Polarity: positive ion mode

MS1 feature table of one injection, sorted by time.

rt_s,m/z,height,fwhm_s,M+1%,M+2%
954,692.708,2.8e1,8,-,-
954,640.585,2.7e1,4,-,-
954,629.567,2.7e1,4,-,-
954,706.730,2.2e1,11,-,-
954,730.734,1.9e1,4,-,-
954,556.462,1.5e1,4,-,-
954,582.599,6.6e1,4,36,-
954,524.518,5.3e1,6,-,-
954,635.635,3.5e1,3,-,-
954,101.508,2.2e1,8,-,-
954,694.726,2.1e1,4,-,-
954,612.650,1.7e1,5,-,-
955,380.213,7.4e1,4,-,-
955,614.559,4.7e1,10,-,-
955,664.667,4.6e1,7,-,-
955,738.490,4.4e1,2,-,-
955,395.222,2.3e1,5,-,-
955,562.534,5.9e1,8,-,-
955,593.591,3.6e1,4,-,-
955,642.594,3.4e1,4,61,-
955,617.590,3.2e1,7,-,-
955,413.277,2.5e1,2,-,-
956,182.964,4.8e1,7,-,-
956,546.503,3.8e1,3,-,-
956,549.524,3.6e1,4,-,-
956,508.494,3.0e1,6,-,-
956,542.569,2.8e1,7,-,-
956,182.193,2.6e1,4,-,-
956,136.022,2.2e1,10,-,-
956,526.420,1.5e1,4,-,-
956,620.616,7.5e1,5,-,-
956,581.578,5.2e1,9,-,-
956,537.512,2.9e1,3,-,-
956,640.670,2.2e1,6,-,-
956,544.488,2.2e1,10,-,-
956,659.623,2.1e1,3,-,-
957,602.566,6.1e1,23,-,-
957,648.646,5.7e1,21,46,-
957,591.563,4.6e1,15,-,-
957,609.606,3.5e1,7,-,-
957,647.614,3.0e1,4,-,-
957,569.586,3.0e1,5,-,-
957,525.523,3.0e1,6,-,-
957,528.540,2.5e1,4,-,-
957,755.498,2.1e1,4,-,-
957,441.329,2.0e1,6,-,-
957,102.131,2.0e1,7,-,-
957,524.377,1.8e1,4,-,-
957,505.462,1.5e1,3,-,-
957,606.594,7.8e1,15,-,-
957,552.550,7.7e1,26,50,-
957,622.626,7.0e1,10,-,-
957,604.574,6.9e1,5,-,-
957,662.661,5.4e1,8,-,-
957,593.586,5.4e1,12,-,-
957,563.533,3.7e1,9,-,-
957,601.551,3.5e1,8,-,-
957,696.659,2.6e1,7,-,-
957,401.295,2.3e1,5,-,-
957,115.968,1.9e1,3,-,-
958,512.524,3.7e1,4,-,-
958,688.673,3.4e1,7,-,-
958,774.532,2.4e1,5,-,-
958,510.504,4.4e1,5,-,-
958,664.678,4.3e1,12,-,-
958,186.984,3.5e1,13,-,-
958,223.994,3.3e1,10,-,-
958,558.506,3.2e1,12,-,-
958,583.609,2.9e1,4,-,-
958,145.960,2.9e1,5,-,-
958,357.258,2.8e1,5,-,-
958,103.960,2.6e1,11,-,-
958,523.506,2.4e1,8,-,-
958,533.486,2.1e1,5,-,-
959,538.538,6.5e1,4,-,-
959,184.985,6.3e1,5,-,-
959,660.639,4.9e1,4,-,-
959,633.614,3.8e1,10,-,-
959,678.689,3.7e1,10,-,-
959,520.479,3.4e1,7,-,-
959,808.578,3.3e1,5,-,-
959,718.721,2.3e1,8,-,-
959,141.982,4.9e1,7,-,-
959,638.656,4.7e1,6,-,-
959,658.625,3.9e1,6,-,-
959,589.545,3.4e1,3,-,-
959,700.684,3.0e1,10,-,-
959,100.013,2.8e1,6,-,-
959,680.700,2.3e1,5,-,-
959,809.546,1.8e1,4,-,-
960,630.601,5.0e1,9,-,-
960,527.536,2.1e1,5,-,-
960,715.199,2.1e1,6,-,-
960,445.316,2.1e1,4,-,-
960,654.584,2.0e1,4,-,-
960,634.623,6.6e1,6,-,-
960,567.561,4.9e1,4,-,-
960,676.681,4.2e1,9,-,-
960,615.405,3.4e1,3,-,-
960,653.668,2.8e1,9,-,-
